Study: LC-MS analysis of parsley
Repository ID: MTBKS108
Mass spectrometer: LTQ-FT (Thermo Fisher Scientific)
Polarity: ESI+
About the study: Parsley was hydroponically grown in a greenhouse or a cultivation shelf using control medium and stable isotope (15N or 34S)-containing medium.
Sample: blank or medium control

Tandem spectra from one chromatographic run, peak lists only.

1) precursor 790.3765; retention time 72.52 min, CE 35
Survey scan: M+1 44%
strong (>30%): 510.729 632.884 689.526 731.527 743.736 748.568 764.423 773.120 774.044 787.494
medium (5-30%): 270.045 289.360 319.180 331.375 397.480 406.767 425.287 465.483 468.969 470.122 473.273 491.542 523.151 525.390 581.246 595.170 599.311 671.282 699.611 745.406 751.252 774.791 776.821
weak (<5%): 696.708

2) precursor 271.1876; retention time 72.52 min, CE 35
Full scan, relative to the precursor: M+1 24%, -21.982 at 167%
strong (>30%): 253.141
medium (5-30%): 111.062 142.886 147.156 157.047 165.160 211.209 229.241 230.106
weak (<5%): 128.940 189.178 221.798

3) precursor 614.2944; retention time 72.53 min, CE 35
strong (>30%): 553.626 595.594 596.410 597.400
medium (5-30%): 181.157 213.085 293.745 301.015 326.060 331.319 343.131 351.228 353.215 394.324 395.424 411.499 415.112 416.272 423.944 426.775 443.399 463.232 476.085 480.878 493.909 509.503 521.279 546.707 551.456 567.551 568.350 570.097 571.042 573.021 577.334 605.530

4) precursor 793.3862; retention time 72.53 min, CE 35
strong (>30%): 406.978 599.605 775.634
medium (5-30%): 268.904 271.222 286.261 312.683 342.007 385.069 409.133 415.285 436.231 519.693 528.545 537.385 546.320 547.625 553.317 564.127 598.450 656.063 661.665 723.318 746.586 748.999 749.827 750.900 756.067 757.230 784.757
weak (<5%): 579.639 621.268 693.610

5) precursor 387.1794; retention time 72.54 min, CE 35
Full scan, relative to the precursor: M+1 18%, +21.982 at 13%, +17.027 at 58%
strong (>30%): 127.051 264.167 265.121 266.279 281.184 282.137 283.228 371.324
medium (5-30%): 119.028 119.999 121.006 128.074 129.027 137.154 144.960 204.140 215.114 217.013 224.806 233.240 234.199 234.865 245.272 245.985 247.041 251.264 263.031 267.201 269.335 285.277 328.938 343.003 348.044 353.035 369.390 380.237

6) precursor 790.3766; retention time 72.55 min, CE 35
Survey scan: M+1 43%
strong (>30%): 509.432 713.086 753.633 772.673 773.647
medium (5-30%): 255.104 289.179 291.092 309.038 349.431 379.339 409.211 423.248 428.021 446.088 457.286 483.531 507.202 512.124 550.403 568.415 603.598 629.828 670.146 677.744 682.119 683.785 697.304 716.486 719.589 733.516 744.713 745.539 747.856 755.352 774.386

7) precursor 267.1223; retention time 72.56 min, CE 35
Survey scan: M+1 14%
strong (>30%): 104.951 120.987 146.973
medium (5-30%): 80.988 92.985 110.951 129.015 249.257
weak (<5%): 91.012

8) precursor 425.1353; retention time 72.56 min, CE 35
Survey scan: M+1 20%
strong (>30%): 365.044 406.486 407.457
medium (5-30%): 137.083 147.121 173.051 185.146 205.218 208.967 243.215 245.122 262.971 268.883 284.290 295.224 301.279 303.230 305.114 307.260 312.199 321.909 323.157 324.774 326.104 335.074 337.191 365.761 370.345 382.273 388.309 389.320 397.362 409.737 415.799
weak (<5%): 227.229 273.234

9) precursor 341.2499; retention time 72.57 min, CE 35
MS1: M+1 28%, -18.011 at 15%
strong (>30%): 323.293

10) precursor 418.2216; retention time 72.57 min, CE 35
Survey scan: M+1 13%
strong (>30%): 387.132
medium (5-30%): 281.118 369.257

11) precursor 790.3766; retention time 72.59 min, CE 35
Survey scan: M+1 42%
strong (>30%): 452.467 562.906 594.030 695.621 714.369 722.645 745.957 756.317 773.547 774.857 775.740 783.013 783.852
medium (5-30%): 413.314 426.099 455.135 534.172 568.495 575.657 588.529 602.112 605.650 635.443 671.002 671.680 692.484 698.572 700.733 731.689 734.907 755.250 777.695

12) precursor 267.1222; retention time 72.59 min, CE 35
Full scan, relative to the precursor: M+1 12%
strong (>30%): 120.964
medium (5-30%): 92.993 105.078 111.021 128.942 146.982 249.141
weak (<5%): 80.969

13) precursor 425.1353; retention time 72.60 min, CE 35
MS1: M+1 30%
strong (>30%): 365.189 406.314 407.388
medium (5-30%): 233.038 253.041 275.295 284.042 295.311 305.039 309.312 333.349 367.115 368.103 379.425 382.381 384.245 386.663 389.293
weak (<5%): 267.316 277.083 281.256 313.276 342.324 381.275

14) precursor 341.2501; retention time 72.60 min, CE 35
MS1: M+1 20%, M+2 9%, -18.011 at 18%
strong (>30%): 323.266
medium (5-30%): 247.264

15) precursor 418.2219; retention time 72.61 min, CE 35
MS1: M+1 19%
strong (>30%): 387.140
medium (5-30%): 281.127 399.337
weak (<5%): 369.059 400.380

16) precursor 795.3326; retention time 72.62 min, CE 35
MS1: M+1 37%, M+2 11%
strong (>30%): 409.333
medium (5-30%): 354.434 397.453 413.067 452.168 487.694 509.307 510.818 525.458 529.600 554.035 563.396 573.392 579.035 607.453 611.489 613.045 641.332 646.158 650.633 674.738 706.424 711.139 720.634 737.703 746.520 748.496 751.457 757.768 759.520 764.943 775.445 776.547 777.373
weak (<5%): 778.849

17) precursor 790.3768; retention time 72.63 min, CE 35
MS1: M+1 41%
strong (>30%): 435.202 502.240 509.677 566.024 592.247 671.953 727.338 732.918 734.953 751.873 773.685 774.331
medium (5-30%): 255.077 274.829 313.079 324.392 376.217 381.271 405.393 416.747 484.908 536.298 568.433 607.390 621.415 656.656 661.427 672.576 679.873 683.153 722.298 723.116 733.799 745.747 761.907 764.327

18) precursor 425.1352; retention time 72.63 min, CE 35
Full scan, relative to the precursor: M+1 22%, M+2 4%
strong (>30%): 406.435 407.260
medium (5-30%): 175.881 179.024 243.035 250.807 263.073 271.245 281.185 295.345 312.706 313.322 314.241 321.252 327.286 331.345 349.340 355.075 365.329 367.115 378.226 379.264 384.157 389.210 393.446 405.815 414.796
weak (<5%): 213.148 214.799 231.185 237.206 273.046 305.260 306.295 325.356

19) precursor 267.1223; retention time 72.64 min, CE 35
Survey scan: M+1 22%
strong (>30%): 120.981
medium (5-30%): 91.091 92.947 105.041 111.037 128.986 146.952 249.216

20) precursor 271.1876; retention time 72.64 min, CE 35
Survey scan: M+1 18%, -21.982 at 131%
strong (>30%): 253.231
medium (5-30%): 96.984 143.029 146.851 156.813 158.064 165.198 169.157 171.070 193.187 210.937 230.035 239.228 243.136 254.140

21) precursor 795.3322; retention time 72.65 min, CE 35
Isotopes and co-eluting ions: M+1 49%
strong (>30%): 409.312 750.020 777.158
medium (5-30%): 349.128 459.342 508.395 513.541 517.309 557.645 603.435 637.662 675.932 677.295 693.663 725.609 741.303 759.032 778.113
weak (<5%): 396.482 522.467 648.250 697.272 750.852

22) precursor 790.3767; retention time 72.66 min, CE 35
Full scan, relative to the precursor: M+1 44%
strong (>30%): 756.173 774.242
medium (5-30%): 303.079 307.305 309.359 335.261 425.503 428.486 435.278 451.743 465.276 509.708 525.170 539.052 547.233 638.274 641.768 648.756 653.440 660.430 668.356 676.544 679.114 685.514 689.867 721.715 727.522 743.003 746.688 748.414 750.076 765.571 772.918 775.600 780.602
weak (<5%): 264.847

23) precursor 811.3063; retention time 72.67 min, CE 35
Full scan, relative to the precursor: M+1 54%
strong (>30%): 455.666 636.868 662.962 692.115 699.483 708.328 721.999 780.431 793.388
medium (5-30%): 311.285 312.014 313.075 368.350 369.225 407.147 425.068 427.145 435.364 524.962 540.560 541.463 563.503 593.622 594.678 638.191 651.455 694.201 704.716 726.758 765.718 769.734 774.165 775.424 792.451 794.410

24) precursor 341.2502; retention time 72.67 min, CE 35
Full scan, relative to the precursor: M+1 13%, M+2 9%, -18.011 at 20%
strong (>30%): 323.273

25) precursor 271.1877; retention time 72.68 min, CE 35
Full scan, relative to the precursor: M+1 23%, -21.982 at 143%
strong (>30%): 253.127
medium (5-30%): 129.082 147.115 154.986 157.057 212.886 225.220 235.256
weak (<5%): 121.102 143.012 211.033

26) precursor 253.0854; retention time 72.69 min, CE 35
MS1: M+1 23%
strong (>30%): 150.978
medium (5-30%): 128.998 197.138 217.025 225.166 235.039 238.179
weak (<5%): 103.099 152.126

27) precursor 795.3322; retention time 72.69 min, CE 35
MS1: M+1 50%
strong (>30%): 409.346
medium (5-30%): 283.702 312.967 361.258 423.483 440.518 547.675 635.458 669.037 675.596 683.785 697.353 710.532 717.910 732.949 735.185 737.118 739.016 749.825 755.043 772.271 777.297
weak (<5%): 715.015 754.214 791.258

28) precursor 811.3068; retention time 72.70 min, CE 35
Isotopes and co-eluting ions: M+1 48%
strong (>30%): 311.234 750.517 783.385 784.188 792.840
medium (5-30%): 233.149 277.262 370.967 385.065 396.216 436.458 464.293 503.455 551.523 555.249 561.263 568.413 580.392 644.428 652.636 671.484 680.121 713.246 721.463 723.653 724.708 730.191 751.580 755.751 768.559 769.298 788.932 793.716 794.326
weak (<5%): 776.765

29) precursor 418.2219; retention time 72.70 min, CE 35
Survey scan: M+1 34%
strong (>30%): 387.138
medium (5-30%): 281.168 369.242

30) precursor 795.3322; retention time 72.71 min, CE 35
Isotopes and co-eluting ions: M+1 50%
strong (>30%): 353.220 409.388 508.250 538.136 588.295 636.418 675.391 735.915 737.617 738.888 749.908 768.344 777.773
medium (5-30%): 267.952 313.308 377.392 407.395 410.190 451.334 461.213 509.790 527.345 606.142 623.668 646.427 650.698 654.446 710.711 719.669 763.530 778.825 779.877

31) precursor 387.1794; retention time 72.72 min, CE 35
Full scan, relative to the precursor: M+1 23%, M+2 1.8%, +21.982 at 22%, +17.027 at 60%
strong (>30%): 118.997 126.902 263.108 265.070 281.053
medium (5-30%): 137.055 144.991 215.060 233.059 245.076 368.758 369.361
weak (<5%): 223.144 340.406

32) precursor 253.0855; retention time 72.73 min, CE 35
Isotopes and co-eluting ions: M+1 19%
strong (>30%): 150.939
medium (5-30%): 128.946 152.044 225.229 235.293 238.205
weak (<5%): 167.108 197.174

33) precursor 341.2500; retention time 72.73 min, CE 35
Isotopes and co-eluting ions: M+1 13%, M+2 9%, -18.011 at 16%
strong (>30%): 325.307
weak (<5%): 307.265

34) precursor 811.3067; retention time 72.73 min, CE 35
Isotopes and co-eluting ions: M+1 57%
strong (>30%): 793.387
medium (5-30%): 253.045 288.172 353.204 561.193 575.707 648.571 710.747 748.111 757.380 794.438 795.281 798.893 807.950
weak (<5%): 543.140 704.586

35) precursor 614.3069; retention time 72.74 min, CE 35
strong (>30%): 568.383 595.563 596.364 597.263 605.697
medium (5-30%): 228.277 322.989 325.387 335.163 358.250 359.158 381.236 408.713 414.238 427.421 439.348 441.251 448.440 459.539 474.388 498.568 511.544 518.468 520.943 521.839 523.553 541.646 547.300 553.981 561.610 567.162 573.070 579.887 583.129 591.233 604.980

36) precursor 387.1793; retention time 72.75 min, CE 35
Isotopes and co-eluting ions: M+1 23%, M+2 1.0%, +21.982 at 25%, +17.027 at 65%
strong (>30%): 118.902 127.019 263.132 265.069 281.143
medium (5-30%): 137.090 144.962 232.957 245.015 369.353
weak (<5%): 203.037 326.364

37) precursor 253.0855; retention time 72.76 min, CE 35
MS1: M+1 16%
strong (>30%): 151.072
medium (5-30%): 128.933 179.001 197.139 225.099 238.094 239.034
weak (<5%): 235.154

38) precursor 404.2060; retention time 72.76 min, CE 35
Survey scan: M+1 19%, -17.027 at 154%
strong (>30%): 387.058

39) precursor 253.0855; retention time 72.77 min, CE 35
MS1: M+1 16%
strong (>30%): 150.956
medium (5-30%): 128.961 152.038 197.033 225.003 238.154
weak (<5%): 167.104

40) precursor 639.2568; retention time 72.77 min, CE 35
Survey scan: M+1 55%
strong (>30%): 253.186 620.609 621.437
medium (5-30%): 313.198 351.018 360.342 397.260 518.339 551.235 551.849 563.449 577.703 578.856 592.711 602.796 610.518 611.612 619.597 622.465 630.185
weak (<5%): 213.182 238.143 254.847 324.711 389.080 400.211 401.400 493.454 517.252 586.306
